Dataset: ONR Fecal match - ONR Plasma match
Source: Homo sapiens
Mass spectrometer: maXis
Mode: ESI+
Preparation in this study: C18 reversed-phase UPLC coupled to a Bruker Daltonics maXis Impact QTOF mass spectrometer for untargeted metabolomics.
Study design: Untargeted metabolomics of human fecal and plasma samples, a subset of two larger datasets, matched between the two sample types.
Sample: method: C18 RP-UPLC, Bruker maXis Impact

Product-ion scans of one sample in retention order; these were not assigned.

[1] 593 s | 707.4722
{"mz": [184.0756,197.0788,212.0998,227.1288,237.1120,308.2942,309.2966,423.2047,453.2506,519.3760,533.3862,534.3875,534.5187,536.5396,704.4433,704.4966,705.4818,707.4738],
 "ab": [2,2,2,12,3,12,3,5,2,9,6,4,2,4,3,6,20,100]}

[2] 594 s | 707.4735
{"mz": [184.0740,211.0922,213.1140,225.1091,227.1325,308.2956,423.1987,424.2072,497.3870,519.3636,520.3745,533.3891,534.3934,534.5286,536.5573,704.5111,705.4871,707.4709],
 "ab": [5,5,6,4,6,11,10,3,4,8,3,9,3,6,3,10,24,100]}

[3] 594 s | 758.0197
{"mz": [157.1005,184.0736,195.0049,227.1302,255.2114,645.4399,649.5588,694.5804,696.5950,697.5392,697.5925,754.5732,755.4625,755.5417,755.5939,755.6873,756.4890,758.0206],
 "ab": [2,26,3,3,2,2,3,3,5,2,2,2,4,5,4,2,5,100]}

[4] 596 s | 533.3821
{"mz": [137.0566,181.0841,219.1019,223.1279,249.1139,251.1337,262.2516,280.2685,281.2971,282.2837,515.3710,530.3942,531.3746,533.3826],
 "ab": [1,1,1,1,1,1,1,1,1,1,1,1,4,100]}

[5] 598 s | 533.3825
{"mz": [153.0530,179.0660,184.8919,225.1065,249.1084,262.2596,282.2778,399.1682,531.3801,531.4519,533.3822],
 "ab": [1,1,1,1,2,1,2,1,4,1,100]}

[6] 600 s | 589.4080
{"mz": [123.0426,193.0843,197.0805,233.1186,263.1652,307.1951,309.1332,331.1546,333.1648,334.1678,335.1927,533.3823,558.0156,586.4286,586.5403,587.4022,587.5471,589.4081],
 "ab": [2,2,2,3,2,2,2,4,9,3,2,6,3,3,2,10,30,100]}

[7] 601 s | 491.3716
{"mz": [121.0999,125.0609,161.0953,184.8835,189.0934,207.1052,209.1166,284.8169,345.2085,488.4203,489.3552,489.4256,491.3734],
 "ab": [5,9,7,4,10,4,24,4,4,13,12,5,100]}

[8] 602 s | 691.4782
{"mz": [123.0417,209.1171,227.1280,264.2721,292.2986,308.2992,433.2187,435.2367,503.3712,505.3516,534.5192,552.5364,553.5370,688.4349,688.4811,689.3347,689.4640,691.4741],
 "ab": [8,7,12,29,8,8,11,11,14,10,9,57,9,13,17,8,62,100]}

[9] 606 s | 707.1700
{"mz": [223.0643,225.0587,299.0608,300.0629,308.2956,343.0161,355.0705,356.0720,357.0698,358.0698,360.0253,361.0260,373.1009,431.0873,703.4931,704.4863,705.4979,707.1707],
 "ab": [2,1,2,2,3,1,3,3,5,2,1,2,2,2,2,3,8,100]}

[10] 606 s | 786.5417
{"mz": [184.0732,187.0367,197.0787,227.1317,284.8141,329.1629,447.3069,477.3581,478.3597,486.2648,503.2934,505.3412,563.3729,783.5131,784.5323,786.5387],
 "ab": [3,2,2,1,1,1,2,3,1,3,2,1,2,3,2,100]}

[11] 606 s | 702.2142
{"mz": [167.0552,223.0640,281.0543,285.0101,299.0642,308.2997,341.0166,355.0702,356.0714,357.0706,359.0296,360.0313,371.1023,372.1031,429.0912,699.4850,700.4835,700.5275],
 "ab": [10,53,22,32,43,11,22,100,38,23,45,13,21,13,26,23,13,11]}

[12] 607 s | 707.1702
{"mz": [149.0466,223.0625,281.0514,285.0072,299.0624,308.2964,355.0748,356.0737,357.0665,358.0736,419.2416,431.0865,534.5349,703.4705,704.4774,704.5263,705.4932,707.1695],
 "ab": [2,2,2,2,2,4,4,3,6,2,2,2,2,3,2,2,8,100]}

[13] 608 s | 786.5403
{"mz": [117.0914,175.1304,184.0730,187.0365,273.1881,385.1827,400.7315,417.2325,447.2928,477.3599,486.2683,504.2753,556.7878,621.4278,783.5261,783.6861,784.5345,786.5398],
 "ab": [1,1,1,1,1,1,1,1,1,1,1,1,1,1,1,1,1,100]}

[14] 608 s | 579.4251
{"mz": [123.0419,155.1070,167.1065,184.8873,193.1251,211.0954,233.1158,267.1230,295.1212,576.3950,576.4301,576.5003,577.3200,577.4080,579.4259],
 "ab": [3,3,5,4,4,5,3,6,3,8,11,5,3,44,100]}

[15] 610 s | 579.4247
{"mz": [135.0824,307.1851,319.1825,576.4327,576.5510,577.3385,577.4109,579.4225],
 "ab": [6,7,5,18,4,7,45,100]}

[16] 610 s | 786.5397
{"mz": [123.0410,184.0732,187.0372,486.2659,563.3820,621.4300,783.5375,784.5602,786.5403],
 "ab": [1,1,1,1,1,1,1,1,100]}

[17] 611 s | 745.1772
{"mz": [163.0775,184.0744,195.0028,306.2812,317.1740,339.2750,401.2336,464.2826,466.3000,467.3044,558.0190,574.5575,741.4827,742.1466,742.4975,742.9965,743.5032,745.1801],
 "ab": [3,5,3,4,6,4,3,3,4,6,3,6,4,3,7,9,15,100]}

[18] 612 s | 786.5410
{"mz": [148.0044,505.3338,783.5521,784.5469,784.6160,786.5408],
 "ab": [1,1,1,1,1,100]}

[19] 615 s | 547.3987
{"mz": [80.9488,265.1367,282.2781,298.3454,299.3519,544.4157,545.3939,547.3977],
 "ab": [4,4,5,23,9,3,16,100]}

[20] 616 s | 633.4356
{"mz": [137.0565,145.1031,233.1229,283.2619,284.8115,407.2465,505.3886,517.3942,630.4533,630.6098,631.4288,631.6044,633.4378],
 "ab": [4,3,4,4,4,4,3,5,9,5,32,5,100]}

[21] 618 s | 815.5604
{"mz": [227.1232,235.0217,329.1707,333.2044,395.3687,425.2645,651.4675,675.4832,770.5082,795.5471,813.4635,813.5557,815.5592],
 "ab": [1,1,2,1,2,1,1,1,1,1,1,4,100]}

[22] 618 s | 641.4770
{"mz": [97.1024,121.1002,211.0939,249.1410,267.1238,283.2638,284.8146,311.2979,385.2313,411.3680,474.3689,638.4583,638.6049,639.3036,639.4081,639.4628,639.6191,641.4741],
 "ab": [6,6,37,6,5,24,6,20,8,6,5,7,15,6,10,32,5,100]}

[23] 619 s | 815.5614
{"mz": [123.0408,163.0739,227.1273,284.8180,294.9930,295.1563,385.2192,389.2510,447.3098,554.8696,649.4720,748.4948,812.5641,813.5432,813.6185,815.5613],
 "ab": [1,1,1,2,1,1,1,1,1,1,1,1,1,2,1,100]}

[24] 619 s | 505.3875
{"mz": [149.1336,409.1059,502.3889,502.4426,503.2834,503.3677,503.4038,505.3874],
 "ab": [3,3,3,3,2,9,7,100]}

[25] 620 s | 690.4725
{"mz": [123.0423,190.9014,195.0966,264.2643,282.2865,283.1170,283.2801,292.2986,369.2350,403.2129,405.2088,552.5343,687.3900,687.4931,687.6509,688.4538,688.6537,690.4753],
 "ab": [2,3,4,3,6,4,5,3,3,3,3,3,3,13,3,3,3,100]}

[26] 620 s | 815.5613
{"mz": [215.1443,447.2951,617.4375,679.4637,813.5583,815.5614],
 "ab": [1,1,1,1,2,100]}

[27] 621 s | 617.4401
{"mz": [125.9923,289.9453,331.9518,333.1666,351.9619,393.9698,395.9647,413.9748,415.9738,455.9875,457.9898,475.9969,477.9925,540.0067,558.0164,615.4236,615.4685,617.4408],
 "ab": [6,5,10,26,6,22,7,10,13,16,7,20,36,93,24,12,6,100]}

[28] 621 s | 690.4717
{"mz": [123.0425,137.0572,159.1173,163.1092,190.9043,195.0957,209.0768,211.0952,257.2115,264.2682,369.1683,369.1897,421.2242,552.5465,553.5331,687.4755,688.4764,690.4744],
 "ab": [4,3,3,3,4,3,3,3,3,5,3,3,3,3,3,12,6,100]}

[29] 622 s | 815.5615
{"mz": [389.2495,505.3338,813.5352,813.5752,815.5609],
 "ab": [1,1,1,1,100]}

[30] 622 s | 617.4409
{"mz": [289.9458,331.9546,333.1690,351.9606,353.9552,393.9717,413.9777,415.9736,416.9621,455.9882,457.9871,475.9938,477.9907,540.0079,541.0092,558.0201,615.4214,617.4410],
 "ab": [4,8,8,5,4,16,11,8,4,13,4,17,22,64,3,21,6,100]}

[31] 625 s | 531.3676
{"mz": [123.0407,242.8448,251.1267,311.1447,325.1327,375.2878,529.3442,529.3881,529.4245,531.3681],
 "ab": [5,4,3,3,4,5,4,4,6,100]}

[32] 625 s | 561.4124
{"mz": [123.0415,179.0697,249.1101,282.2818,301.1779,303.1978,305.1756,310.3060,443.3095,558.4112,558.4905,559.1328,559.4084,559.4672,559.5079,561.4139],
 "ab": [3,3,2,6,2,2,3,6,2,2,2,4,11,6,8,100]}

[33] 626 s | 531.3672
{"mz": [80.9472,104.9927,181.0859,184.8900,192.9439,195.0998,223.1303,263.1644,469.3201,470.3247,529.4020,531.3687],
 "ab": [4,4,3,6,3,6,3,4,5,4,10,100]}

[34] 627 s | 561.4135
{"mz": [83.0858,209.0814,249.1107,275.1302,277.1401,279.1577,282.1791,282.2802,299.3060,305.1665,310.3096,327.3347,558.4610,559.1271,559.4221,559.4699,559.5157,561.4125],
 "ab": [2,3,3,3,3,2,2,7,3,4,6,2,3,3,9,8,6,100]}

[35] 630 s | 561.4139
{"mz": [184.8883,211.0942,249.1121,251.1231,256.2393,261.1458,265.1415,267.2714,275.1232,282.2776,299.3085,309.3245,310.3133,337.1238,559.1308,559.3948,559.5158,561.4139],
 "ab": [1,1,1,1,1,1,1,1,4,4,1,1,2,1,2,7,5,100]}

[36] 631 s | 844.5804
{"mz": [111.1150,419.3151,675.5168,841.3826,841.5923,842.5264,844.5817],
 "ab": [1,1,1,1,2,1,100]}

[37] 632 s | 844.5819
{"mz": [123.0394,197.0751,235.1643,563.3702,675.4789,679.4490,841.5400,841.5898,842.5969,844.5817],
 "ab": [1,1,1,1,1,1,1,1,1,100]}

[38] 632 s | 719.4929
{"mz": [184.0717,265.1426,308.2928,538.5195,546.5273,607.3929,716.4766,717.4955,719.4955],
 "ab": [3,3,5,4,7,3,10,32,100]}

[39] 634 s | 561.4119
{"mz": [107.9666,209.0841,237.1098,251.0969,275.1625,277.1404,281.2914,282.2822,303.1969,310.3141,331.2072,380.2466,447.2995,505.3398,559.1338,559.4143,559.5187,561.4112],
 "ab": [9,8,6,6,5,7,6,19,5,15,8,7,10,6,8,16,25,100]}

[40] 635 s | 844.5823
{"mz": [117.0927,142.9386,389.2531,505.3316,782.1940,783.1910,841.5735,844.5818],
 "ab": [1,1,1,1,1,1,1,100]}

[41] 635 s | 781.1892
{"mz": [149.0461,223.0614,281.0497,297.0827,299.0598,300.0638,301.0572,355.0724,356.0725,357.0686,358.0759,359.0300,360.0271,372.1023,373.1029,431.0884,779.5774,781.1901],
 "ab": [2,3,2,2,5,2,2,8,5,9,2,4,2,3,3,3,2,100]}

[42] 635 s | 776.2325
{"mz": [223.0648,224.0639,225.0432,281.0515,285.0107,299.0637,300.0627,341.0205,355.0725,356.0697,357.0684,359.0317,371.1018,372.1052,373.0965,429.0890,430.0921,445.1206],
 "ab": [29,8,10,21,22,39,12,21,100,33,26,34,30,13,16,32,10,12]}

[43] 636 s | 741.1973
{"mz": [149.0453,150.0455,167.0556,221.0861,225.0439,239.0952,281.0512,299.0629,300.0621,301.0603,341.0192,342.0162,355.0715,359.0294,360.0343,361.0293,415.0377,429.0887],
 "ab": [48,14,25,31,39,36,73,100,40,17,29,14,23,63,21,21,29,21]}

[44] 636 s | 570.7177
{"mz": [123.0430,136.1219,137.0559,142.9382,163.0734,164.9215,166.9195,184.8873,195.1028,235.0974,261.1582,283.2875,315.1578,417.3314,567.6347,570.7177],
 "ab": [7,3,3,2,4,22,3,3,3,3,3,3,14,4,3,100]}

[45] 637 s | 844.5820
{"mz": [142.9389,175.1333,505.3332,621.4285,783.1884,841.5883,844.5816],
 "ab": [1,1,1,1,1,1,100]}

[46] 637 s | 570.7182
{"mz": [123.0421,139.0352,142.9385,153.0515,164.9213,166.9187,179.1113,181.0839,183.0676,197.0781,207.0979,505.3929,570.7177],
 "ab": [3,3,3,3,15,2,2,5,2,3,2,3,100]}

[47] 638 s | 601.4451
{"mz": [315.1553,317.1737,318.1765,411.3628,412.3666,599.4266,601.4434],
 "ab": [5,100,18,21,7,7,36]}

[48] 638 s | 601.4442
{"mz": [317.1728,318.1786,411.3629,412.3651,413.3727,601.4443],
 "ab": [100,14,89,30,5,30]}

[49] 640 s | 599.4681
{"mz": [317.1728,411.3634,412.3664,413.3709],
 "ab": [19,100,33,4]}

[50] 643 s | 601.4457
{"mz": [315.1576,317.1731,318.1768,411.3631,412.3670,413.3705,599.4321,601.4459],
 "ab": [8,100,19,100,31,6,6,34]}

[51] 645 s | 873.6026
{"mz": [592.2687,593.2735,594.2751,844.5867,871.6017,873.6021],
 "ab": [1,4,1,1,2,100]}

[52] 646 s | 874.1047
{"mz": [80.9491,117.0934,371.1631,447.2912,593.2755,621.4105,645.4575,796.5452,871.5717,872.6014,874.1053],
 "ab": [1,1,1,1,1,1,1,1,1,4,100]}

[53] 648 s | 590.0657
{"mz": [123.0454,137.0577,142.9385,209.0787,237.1130,251.0856,253.1032,307.1827,310.3049,331.1971,379.2393,587.4241,587.4868,587.5559,588.4209,588.4651,588.5546,590.0645],
 "ab": [2,3,8,2,2,1,2,2,4,2,2,5,3,6,2,2,4,100]}

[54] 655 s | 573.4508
{"mz": [181.0847,261.1457,262.1515,263.1581,267.1187,289.1787,290.1889,411.3616,571.4393,571.4949,573.4494],
 "ab": [4,100,8,5,5,10,5,22,7,5,53]}

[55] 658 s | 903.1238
{"mz": [137.0556,621.4331,903.1233],
 "ab": [2,2,100]}

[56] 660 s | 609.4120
{"mz": [123.0460,123.0798,157.9751,197.0788,198.0827,237.1090,267.1188,301.1391,308.2925,310.3115,351.1812,563.5455,606.4932,607.3045,607.3696,607.4066,607.5231,609.4106],
 "ab": [3,2,2,2,1,2,2,2,2,2,3,2,2,2,2,4,2,100]}

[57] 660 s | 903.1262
{"mz": [157.1028,215.1451,255.1276,679.4680,738.5244,853.5790,899.6513,900.2997,901.6115,903.1237],
 "ab": [2,1,1,2,1,1,1,1,9,100]}

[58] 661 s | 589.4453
{"mz": [123.0421,179.1049,197.0778,251.1349,253.1038,255.1171,307.1478,310.3132,333.2047,335.1859,365.1576,558.0162,586.0460,586.4598,587.3463,587.4288,587.5533,589.4442],
 "ab": [6,5,5,3,5,4,3,5,6,3,5,11,4,4,4,15,20,100]}

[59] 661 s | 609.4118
{"mz": [181.0919,193.0838,197.0769,211.0983,237.1117,271.1194,280.2636,283.2695,295.1575,329.2068,365.1606,505.3365,606.4230,606.4670,607.3398,607.4478,607.5185,609.4119],
 "ab": [1,2,1,1,1,1,2,2,1,2,1,2,1,1,1,1,2,100]}

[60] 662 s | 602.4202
{"mz": [209.0757,313.2017,315.1574,316.1621,317.1743,319.1984,347.2222,380.2445,389.2514,409.2672,409.7710,438.2880,447.2921,467.3105,496.3299,599.4277,599.5331,600.4339],
 "ab": [9,9,100,9,10,10,17,11,17,12,9,16,9,12,12,49,9,41]}
